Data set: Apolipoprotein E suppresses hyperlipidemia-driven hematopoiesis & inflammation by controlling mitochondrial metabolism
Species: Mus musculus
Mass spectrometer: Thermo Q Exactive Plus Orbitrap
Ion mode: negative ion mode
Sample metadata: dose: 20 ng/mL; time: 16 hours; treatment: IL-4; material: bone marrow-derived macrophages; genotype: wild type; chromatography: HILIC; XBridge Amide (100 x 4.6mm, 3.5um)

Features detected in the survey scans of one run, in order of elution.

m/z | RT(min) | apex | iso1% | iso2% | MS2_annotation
227.1293 | 3.81 | 7.0e6 | 12 | - |
221.0822 | 3.81 | 5.6e6 | 14 | - |
129.0923 | 3.81 | 3.5e6 | 8 | - |
157.0509 | 3.81 | 3.2e6 | 6 | - |
192.0492 | 3.81 | 3.2e6 | 11 | - |
163.0768 | 3.81 | 2.8e6 | - | - |
255.1606 | 3.81 | 2.5e6 | 15 | - |
209.1550 | 3.81 | 2.4e6 | - | - |
209.0952 | 3.81 | 2.1e6 | - | - |
193.0873 | 3.81 | 2.0e6 | - | - |
243.1241 | 3.81 | 2.0e6 | 13 | - |
257.1763 | 3.81 | 2.0e6 | 16 | - |
215.0930 | 3.81 | 1.8e6 | 10 | - |
331.1770 | 3.81 | 1.7e6 | 17 | - |
885.5572 | 3.81 | 1.6e6 | - | - |
289.1297 | 3.81 | 1.5e6 | 17 | 20 |
289.1216 | 3.81 | 1.4e6 | - | - |
159.1030 | 3.83 | 5.9e6 | 8 | - |
173.0823 | 3.86 | 6.0e6 | 8 | - |
82.9546 | 3.86 | 1.6e6 | - | - |
201.0260 | 3.89 | 2.0e6 | 10 | 14 |
217.0033 | 3.89 | 1.6e6 | - | - |
141.0172 | 3.92 | 1.6e7 | - | - |
123.9023 | 3.92 | 3.3e6 | - | - |
146.9663 | 3.95 | 7.7e6 | - | - |
89.0248 | 3.95 | 4.1e6 | - | - |
155.0021 | 3.98 | 7.3e6 | 2 | 3 |
61.9883 | 4.00 | 3.9e7 | - | - |
119.0352 | 4.00 | 1.2e7 | 5 | 1 |
61.9883 | 4.03 | 6.8e7 | - | - |
146.9662 | 4.06 | 1.2e7 | - | - |
243.8996 | 4.12 | 7.5e7 | - | - |
247.8927 | 4.12 | 3.9e6 | 17 | 28 |
209.9494 | 4.14 | 2.8e8 | 12 | 14 |
61.9883 | 4.14 | 1.6e8 | - | - |
245.8951 | 4.14 | 2.9e7 | - | - |
244.8974 | 4.14 | 2.6e7 | 4 | 4 |
240.9025 | 4.14 | 1.4e6 | - | - |
209.9386 | 4.17 | 1.9e6 | - | - |
61.9883 | 4.20 | 1.4e8 | - | - |
63.9926 | 4.20 | 1.6e6 | - | - |
146.9662 | 4.23 | 1.5e7 | - | - |
197.9067 | 4.28 | 2.1e6 | - | - |
128.0355 | 4.28 | 1.6e6 | - | - |
209.9395 | 4.28 | 1.6e6 | - | - |
162.9402 | 4.31 | 4.0e6 | - | - |
124.9842 | 4.31 | 2.3e6 | - | - |
61.9883 | 4.34 | 1.6e8 | 0 | - |
121.0296 | 4.34 | 4.0e6 | - | - |
89.0248 | 4.34 | 3.2e6 | - | - |
198.9047 | 4.37 | 4.6e6 | - | - |
60.0171 | 4.37 | 4.1e6 | - | - |
240.9252 | 4.37 | 1.8e6 | - | - |
123.9022 | 4.37 | 1.6e6 | - | - |
141.0172 | 4.45 | 7.9e6 | - | - |
89.0248 | 4.53 | 3.4e6 | - | - |
61.9883 | 4.56 | 1.5e8 | - | - |
121.0297 | 4.56 | 5.6e6 | - | - |
161.9139 | 4.59 | 8.6e6 | - | - |
61.9883 | 4.68 | 1.4e8 | - | - |
141.0172 | 4.73 | 7.6e6 | - | - |
60.0171 | 4.73 | 4.2e6 | - | - |
136.8919 | 4.73 | 2.8e6 | - | - |
61.9883 | 4.76 | 1.1e8 | - | - |
61.9883 | 4.79 | 9.6e7 | - | - |
89.0248 | 4.85 | 3.0e6 | - | - |
61.9883 | 4.88 | 6.8e7 | - | - |
115.0038 | 4.88 | 2.2e6 | - | - |
129.0560 | 4.90 | 1.9e6 | - | - |
136.8920 | 4.93 | 6.6e6 | - | - |
134.8949 | 4.96 | 1.9e7 | - | - |
121.0297 | 4.96 | 7.3e6 | - | - |
61.0181 | 4.96 | 2.6e6 | - | - |
135.8950 | 4.96 | 2.1e6 | 5 | 31 |
115.0039 | 5.05 | 3.1e6 | 4 | - | C4H3O4-
89.0248 | 5.05 | 2.9e6 | - | - |
60.0172 | 5.16 | 4.1e6 | - | - |
89.0248 | 5.21 | 2.9e6 | - | - |
265.0752 | 5.24 | 3.5e6 | - | - |
78.9192 | 5.24 | 3.1e6 | - | - |
301.0521 | 5.24 | 1.7e6 | - | - |
80.9172 | 5.27 | 3.8e6 | - | - |
159.1029 | 5.33 | 2.4e6 | 10 | - |
129.0196 | 5.36 | 1.6e6 | 5 | - | C5H5O4-
157.0873 | 5.47 | 5.2e6 | 8 | - |
156.9912 | 5.58 | 8.7e6 | - | - |
89.0248 | 5.61 | 3.2e6 | - | - | C3H5O3-
65.0145 | 5.64 | 2.2e6 | - | - |
121.0297 | 5.70 | 1.3e7 | 8 | - |
80.9172 | 5.70 | 4.8e6 | - | - |
78.9192 | 5.70 | 4.5e6 | - | - |
89.0248 | 5.70 | 3.3e6 | - | - | C3H5O3-
145.0509 | 5.81 | 3.5e7 | 6 | 1 |
159.0666 | 5.81 | 5.3e6 | 7 | - |
101.0608 | 5.81 | 1.6e6 | - | - |
61.9883 | 5.87 | 3.2e6 | - | - |
173.1186 | 5.93 | 1.2e7 | 10 | - |
80.9172 | 5.93 | 4.3e6 | - | - |
87.0091 | 5.96 | 5.5e6 | - | - |
89.0248 | 5.98 | 4.0e6 | - | - |
143.0716 | 6.04 | 4.1e6 | 6 | - |
227.1293 | 6.04 | 3.0e6 | 12 | - |
241.1449 | 6.04 | 2.3e6 | 14 | - |
87.0091 | 6.07 | 7.1e6 | - | - |
229.1448 | 6.10 | 2.2e6 | 13 | - |
133.0509 | 6.13 | 3.1e6 | 5 | - |
119.0352 | 6.16 | 1.2e7 | - | - |
189.1136 | 6.18 | 1.6e6 | 10 | - |
147.0666 | 6.21 | 1.5e6 | 7 | - |
157.0509 | 6.24 | 6.3e6 | 7 | - |
87.0091 | 6.30 | 6.9e6 | - | - |
60.0172 | 6.30 | 4.5e6 | 1 | - |
203.0929 | 6.30 | 3.2e6 | 10 | - |
185.0823 | 6.30 | 2.6e6 | - | - |
187.0979 | 6.30 | 2.1e6 | - | - |
141.0172 | 6.33 | 2.6e7 | - | - |
156.9912 | 6.33 | 1.0e7 | 4 | 6 |
131.0716 | 6.33 | 5.2e6 | 6 | - |
163.0186 | 6.33 | 2.2e6 | - | - |
88.0408 | 6.33 | 1.8e6 | - | - | C3H6NO2-
116.0719 | 6.33 | 1.7e6 | - | - | C5H10NO2-
89.0248 | 6.36 | 4.6e6 | - | - |
130.0876 | 6.39 | 3.2e6 | - | - | C6H12NO2-
217.0034 | 6.39 | 1.6e6 | 8 | - |
117.0559 | 6.41 | 5.2e6 | 5 | - |
171.0667 | 6.41 | 4.5e6 | 7 | - |
201.0259 | 6.41 | 1.7e6 | - | - |
134.8950 | 6.44 | 1.5e6 | - | - |
112.0518 | 6.47 | 1.9e6 | 5 | - |
129.0560 | 6.53 | 4.1e6 | 6 | - |
160.9358 | 6.56 | 2.3e6 | - | - |
166.0182 | 6.61 | 3.9e6 | 3 | 4 |
87.0091 | 6.64 | 8.0e6 | 3 | 1 |
165.8377 | 6.64 | 6.9e6 | - | - |
218.0315 | 6.64 | 5.0e6 | - | - |
219.0279 | 6.64 | 4.6e6 | - | - |
105.0173 | 6.67 | 8.3e6 | - | - |
163.8407 | 6.67 | 7.3e6 | - | - |
104.0209 | 6.67 | 3.6e6 | - | - |
262.0385 | 6.67 | 2.8e6 | - | - |
167.8347 | 6.67 | 2.1e6 | - | - |
217.0351 | 6.67 | 2.0e6 | - | - |
263.0348 | 6.67 | 2.0e6 | - | - |
138.9879 | 6.67 | 1.6e6 | - | - |
261.0421 | 6.67 | 1.5e6 | - | - |
121.0316 | 6.70 | 3.9e6 | 2 | - |
164.8394 | 6.73 | 1.1e7 | - | - |
162.8428 | 6.73 | 7.8e6 | - | - |
166.8359 | 6.73 | 5.3e6 | - | - |
178.0513 | 6.73 | 1.6e6 | 11 | - |
134.8950 | 6.75 | 9.9e6 | - | - |
136.8920 | 6.75 | 3.1e6 | - | - |
140.9943 | 6.75 | 2.4e6 | 13 | 33 |
92.9281 | 6.81 | 2.7e6 | - | - |
128.8924 | 6.81 | 2.0e6 | 11 | 109 |
94.9252 | 6.81 | 1.7e6 | - | - |
174.9646 | 6.84 | 4.1e6 | 10 | 33 |
89.0248 | 6.84 | 4.0e6 | - | - |
60.0172 | 6.84 | 2.6e6 | - | - |
61.9883 | 6.87 | 3.3e6 | - | - |
157.0370 | 6.90 | 1.9e6 | 4 | - | C4H5N4O3-
61.9883 | 6.96 | 3.7e6 | - | - |
61.9884 | 6.98 | 4.9e6 | - | - |
94.9907 | 7.01 | 2.0e6 | - | - |
61.9883 | 7.24 | 6.5e6 | - | - |
94.9907 | 7.24 | 2.6e6 | - | - |
72.9433 | 7.24 | 2.0e6 | - | - |
61.9883 | 7.33 | 9.1e6 | - | - |
61.9884 | 7.39 | 8.7e6 | - | - |
89.0248 | 7.39 | 5.1e6 | - | - |
61.9883 | 7.47 | 1.2e7 | - | - |
70.9463 | 7.56 | 4.5e6 | - | - |
94.9906 | 7.56 | 2.1e6 | - | - |
61.9883 | 7.73 | 1.7e7 | - | - |
117.0195 | 7.73 | 5.3e6 | - | - | C4H5O4-
61.9884 | 7.79 | 1.7e7 | - | - |
70.9462 | 7.79 | 6.4e6 | - | - |
72.9433 | 7.79 | 5.0e6 | - | - |
89.0248 | 7.81 | 2.8e7 | - | - |
134.8655 | 7.81 | 3.3e6 | - | - |
164.0123 | 7.81 | 1.8e6 | - | - |
128.0355 | 7.84 | 4.0e7 | 5 | 1 | C5H6NO3-
61.9883 | 7.84 | 1.8e7 | - | - |
117.0195 | 7.84 | 7.2e6 | 5 | - | C4H5O4-
132.8680 | 7.84 | 4.2e6 | - | - |
132.0126 | 7.84 | 4.0e6 | 5 | 5 |
130.8894 | 7.84 | 2.0e6 | 11 | 37 |
128.8923 | 7.84 | 1.8e6 | - | - |
126.9983 | 7.84 | 1.8e6 | - | - |
174.9646 | 7.84 | 1.5e6 | - | - |
218.1036 | 7.87 | 7.6e7 | 10 | - | pantothenic acid, C9H17NO5 [M-H]-
254.0804 | 7.87 | 3.4e7 | 9 | 32 |
307.1127 | 7.87 | 6.3e6 | 15 | 4 |
92.9281 | 7.87 | 5.3e6 | - | - |
94.9906 | 7.87 | 5.3e6 | - | - |
215.1290 | 7.87 | 5.0e6 | - | - |
243.0876 | 7.87 | 4.9e6 | - | - |
115.0209 | 7.87 | 4.7e6 | - | - |
94.9251 | 7.87 | 3.9e6 | - | - |
145.0508 | 7.87 | 3.9e6 | 7 | - | C6H9O4-
316.1215 | 7.87 | 3.7e6 | 18 | - |
208.9348 | 7.87 | 3.5e6 | - | - |
235.0452 | 7.87 | 2.4e6 | - | - |
96.9875 | 7.87 | 2.1e6 | - | - |
215.0928 | 7.87 | 2.0e6 | - | - |
322.0777 | 7.87 | 2.0e6 | - | - |
201.1135 | 7.87 | 1.9e6 | 13 | - |
147.0665 | 7.87 | 1.9e6 | - | - |
116.0355 | 7.87 | 1.9e6 | - | - |
351.1028 | 7.87 | 1.8e6 | 20 | - |
131.0351 | 7.87 | 1.8e6 | - | - |
211.0089 | 7.87 | 1.7e6 | - | - |
185.0823 | 7.87 | 1.7e6 | - | - |
162.8427 | 7.87 | 1.7e6 | - | - |
288.9862 | 7.87 | 1.6e6 | - | - |
192.9983 | 7.87 | 1.6e6 | - | - |
270.9757 | 7.87 | 1.5e6 | - | - |
164.8399 | 7.87 | 1.5e6 | - | - |
187.0977 | 7.87 | 1.4e6 | 10 | - |
225.0440 | 7.87 | 1.4e6 | - | - |
187.0422 | 7.90 | 2.2e8 | 7 | 1 |
186.0459 | 7.90 | 5.8e7 | 2 | 25 |
159.0665 | 7.90 | 2.1e7 | 7 | - |
221.0125 | 7.90 | 1.6e7 | - | - |
173.0822 | 7.90 | 1.2e7 | 8 | - |
293.0337 | 7.90 | 5.4e6 | - | - |
130.0511 | 7.90 | 4.7e6 | 7 | - |
89.0562 | 7.90 | 1.5e6 | - | - |
89.0247 | 7.92 | 5.2e8 | 3 | 1 |
125.0012 | 7.92 | 3.1e7 | 3 | 35 |
130.0875 | 7.92 | 2.2e7 | 6 | - | C6H12NO2-
108.9020 | 7.92 | 4.3e6 | - | - |
110.8991 | 7.92 | 2.8e6 | - | - |
146.9833 | 7.92 | 2.4e6 | - | - |
103.0401 | 7.92 | 1.9e6 | - | - | C4H7O3-
89.0218 | 7.95 | 3.8e6 | - | - |
89.0222 | 7.95 | 3.2e6 | - | - |
89.1121 | 7.95 | 2.0e6 | - | - |
88.9369 | 7.95 | 1.9e6 | - | - |
184.0730 | 7.95 | 1.9e6 | - | - |
89.0020 | 7.95 | 1.8e6 | - | - |
162.9572 | 7.95 | 1.5e6 | - | - |
80.9752 | 7.98 | 2.3e6 | - | - |
165.0195 | 8.01 | 1.1e8 | 8 | 1 | C8H5O4-
121.0296 | 8.01 | 2.2e7 | 7 | - |
189.0407 | 8.01 | 8.7e6 | 6 | - |
116.9726 | 8.01 | 3.0e6 | - | - |
133.0506 | 8.01 | 2.4e6 | - | - |
225.9996 | 8.01 | 1.5e6 | - | - |
89.0247 | 8.03 | 2.3e8 | - | - |
134.8949 | 8.03 | 1.7e7 | - | - |
160.0618 | 8.03 | 1.3e7 | 6 | - |
197.8082 | 8.03 | 7.0e6 | 2 | 46 |
136.8918 | 8.03 | 5.6e6 | - | - |
195.8111 | 8.03 | 5.5e6 | 2 | - |
160.8422 | 8.03 | 3.0e6 | - | - |
162.8394 | 8.03 | 2.7e6 | - | - |
153.8688 | 8.03 | 2.5e6 | - | - |
87.0091 | 8.03 | 2.5e6 | - | - |
165.8375 | 8.03 | 2.0e6 | - | - |
163.8405 | 8.03 | 1.8e6 | - | - |
135.8950 | 8.03 | 1.8e6 | 7 | 31 |
129.0559 | 8.03 | 1.6e6 | - | - |
155.8658 | 8.03 | 1.6e6 | - | - |
130.9575 | 8.06 | 3.2e6 | - | - |
258.0750 | 8.06 | 2.3e6 | - | - |
144.0668 | 8.06 | 1.8e6 | 6 | - | C6H10NO3-
277.0074 | 8.06 | 1.5e6 | 6 | 68 |
119.0351 | 8.09 | 1.3e7 | 4 | 1 |
187.0382 | 8.09 | 3.2e6 | 5 | 32 |
173.0045 | 8.09 | 2.6e6 | - | - |
75.0090 | 8.12 | 4.0e6 | 6 | - |
148.0440 | 8.14 | 9.5e6 | 4 | 5 | C5H10NO2S-
75.0090 | 8.17 | 1.4e7 | 2 | - |
159.0109 | 8.17 | 4.0e6 | - | - |
173.0265 | 8.17 | 2.3e6 | - | - |
193.0509 | 8.17 | 1.6e6 | - | - |
90.0281 | 8.20 | 2.4e6 | - | - |
161.0458 | 8.31 | 2.1e6 | 7 | - |
141.0172 | 8.34 | 1.6e7 | - | - |
155.0020 | 8.34 | 5.4e6 | 2 | - |
215.0331 | 8.36 | 8.5e7 | 7 | 33 |
89.0248 | 8.39 | 5.9e7 | - | - | C3H5O3-
75.0090 | 8.42 | 9.8e6 | - | - |
145.0509 | 8.45 | 3.6e6 | 5 | - |
180.0669 | 8.47 | 1.9e7 | - | - |
217.0034 | 8.47 | 2.0e6 | - | - |
141.0172 | 8.50 | 1.7e7 | - | - |
255.0724 | 8.50 | 6.6e6 | 7 | - |
269.0880 | 8.50 | 4.3e6 | - | - |
360.1307 | 8.50 | 1.5e6 | 11 | - |
116.0719 | 8.53 | 8.1e7 | 6 | - |
179.0564 | 8.53 | 1.6e7 | 6 | 1 |
132.9466 | 8.53 | 1.6e7 | - | - |
296.1355 | 8.53 | 9.4e6 | 11 | - |
61.9883 | 8.53 | 2.1e6 | - | - |
198.0750 | 8.53 | 1.7e6 | 7 | - |
75.0090 | 8.56 | 8.9e6 | - | - |
60.0171 | 8.56 | 3.5e6 | - | - |
265.0751 | 8.56 | 2.1e6 | 9 | 8 |
88.0408 | 8.56 | 1.8e6 | - | - | C3H6NO2-
263.0973 | 8.56 | 1.8e6 | - | - |
190.0045 | 8.56 | 1.8e6 | - | - |
278.0439 | 8.56 | 1.7e6 | - | - |
214.0490 | 8.58 | 8.7e6 | 7 | 6 |
156.9829 | 8.61 | 1.4e6 | - | - |
197.9402 | 8.64 | 7.3e6 | 2 | 35 |
108.9020 | 8.64 | 5.2e6 | - | - |
110.8991 | 8.64 | 3.4e6 | - | - |
187.0017 | 8.64 | 2.4e6 | 5 | 8 |
126.0033 | 8.67 | 9.3e6 | - | - |
132.9466 | 8.69 | 3.1e7 | 2 | 38 |
60.0171 | 8.69 | 3.4e6 | - | - |
230.9236 | 8.69 | 1.8e6 | - | - |
156.9910 | 8.72 | 3.3e8 | 5 | 7 |
254.9681 | 8.72 | 2.2e7 | 5 | 13 |
352.9456 | 8.72 | 2.0e7 | 8 | 19 |
450.9227 | 8.72 | 7.7e6 | 12 | 31 |
328.9010 | 8.72 | 3.4e6 | 7 | 51 |
515.9159 | 8.72 | 3.4e6 | 12 | 33 |
548.8990 | 8.72 | 2.6e6 | 14 | 38 |
157.1961 | 8.72 | 2.1e6 | 5 | 7 |
125.0068 | 8.72 | 1.8e6 | - | - |
426.8784 | 8.72 | 1.5e6 | 8 | 51 |
417.9393 | 8.75 | 6.1e6 | 10 | 25 |
319.9620 | 8.75 | 5.7e6 | 7 | 15 |
142.9754 | 8.75 | 2.0e6 | - | - |
124.1514 | 8.75 | 1.8e6 | - | - |
156.7847 | 8.75 | 1.8e6 | - | - |
156.9964 | 8.75 | 1.7e6 | - | - |
221.9847 | 8.78 | 3.7e7 | 4 | 7 |
482.9326 | 8.78 | 1.7e6 | - | - |
226.0126 | 8.80 | 8.4e6 | 7 | 7 |
384.9558 | 8.80 | 1.5e6 | - | - |
286.9783 | 8.83 | 1.4e7 | 3 | 12 |
291.0061 | 8.83 | 4.7e6 | 6 | 9 |
124.0038 | 8.83 | 1.8e6 | - | - |
124.0075 | 8.86 | 3.9e8 | 0 | 4 | C2H7NO3S [M-H]-
128.0355 | 8.86 | 1.2e8 | 4 | 1 |
125.0108 | 8.86 | 8.4e6 | - | - |
249.0223 | 8.86 | 5.8e6 | 3 | 9 |
308.0991 | 8.86 | 4.6e6 | 9 | - |
310.1148 | 8.86 | 2.9e6 | - | - |
114.0562 | 8.86 | 2.4e6 | - | - |
125.0069 | 8.86 | 2.3e6 | - | - |
79.9574 | 8.86 | 1.8e6 | - | - |
336.9716 | 8.86 | 1.5e6 | - | - |
210.0386 | 8.89 | 1.6e7 | 6 | - |
271.0042 | 8.89 | 8.9e6 | - | - |
238.9941 | 8.89 | 5.1e6 | - | - |
275.0321 | 8.89 | 4.0e6 | - | - |
303.9879 | 8.89 | 3.7e6 | - | - |
385.9913 | 8.89 | 2.9e6 | - | - |
185.9942 | 8.89 | 2.0e6 | - | - |
306.0869 | 8.89 | 1.6e6 | - | - |
206.0107 | 8.91 | 4.1e7 | 4 | 4 |
288.0138 | 8.91 | 1.3e7 | - | - |
181.9663 | 8.91 | 7.1e6 | - | - |
320.9976 | 8.91 | 6.3e6 | 8 | 8 |
403.0008 | 8.91 | 4.5e6 | 9 | 7 |
292.0417 | 8.91 | 4.2e6 | 8 | - |
374.0453 | 8.91 | 2.4e6 | - | - |
183.9632 | 8.91 | 2.2e6 | - | - |
92.9281 | 8.91 | 1.4e6 | - | - |
116.9726 | 8.94 | 3.8e7 | 2 | 31 |
181.0720 | 8.94 | 3.2e7 | 5 | 1 | C6H14O6 [M-H]-
370.0174 | 8.94 | 8.5e6 | 11 | 3 |
452.0203 | 8.94 | 4.9e6 | 13 | - |
534.0230 | 8.94 | 3.4e6 | - | - |
485.0035 | 8.94 | 2.8e6 | - | - |
171.0278 | 8.94 | 2.7e6 | - | - |
304.0712 | 8.94 | 2.5e6 | 9 | - |
616.0293 | 8.94 | 2.1e6 | - | - |
141.0618 | 8.94 | 1.8e6 | - | - |
241.0931 | 8.94 | 1.6e6 | - | - |
217.0487 | 8.94 | 1.4e6 | - | - |
198.9757 | 8.97 | 5.2e6 | 5 | 36 |
127.0014 | 8.99 | 4.7e6 | - | - |
60.0171 | 8.99 | 3.5e6 | - | - |
140.8445 | 8.99 | 1.5e6 | - | - |
280.9789 | 9.02 | 8.9e6 | 7 | 33 |
362.9823 | 9.02 | 7.9e6 | 10 | 34 |
444.9856 | 9.02 | 5.2e6 | 12 | 28 |
526.9880 | 9.02 | 3.1e6 | 13 | 33 |
608.9924 | 9.02 | 2.3e6 | 16 | 28 |
141.0636 | 9.02 | 1.9e6 | - | - |
690.9991 | 9.02 | 1.6e6 | 19 | - |
141.0112 | 9.05 | 5.7e6 | - | - |
215.0331 | 9.05 | 5.1e6 | 7 | 27 |
71.0140 | 9.05 | 2.5e6 | - | - |
179.0564 | 9.10 | 4.0e7 | 6 | - |
239.0775 | 9.10 | 1.3e7 | 8 | 2 | C8H15O8-
161.0457 | 9.10 | 5.2e6 | - | - |
101.0244 | 9.10 | 2.7e6 | - | - |
143.0349 | 9.10 | 2.1e6 | - | - |
119.0351 | 9.13 | 1.1e7 | - | - |
321.0809 | 9.13 | 6.6e6 | 16 | - |
141.0217 | 9.13 | 4.7e6 | - | - |
113.0245 | 9.13 | 3.6e6 | 6 | - |
141.0792 | 9.13 | 2.5e6 | - | - |
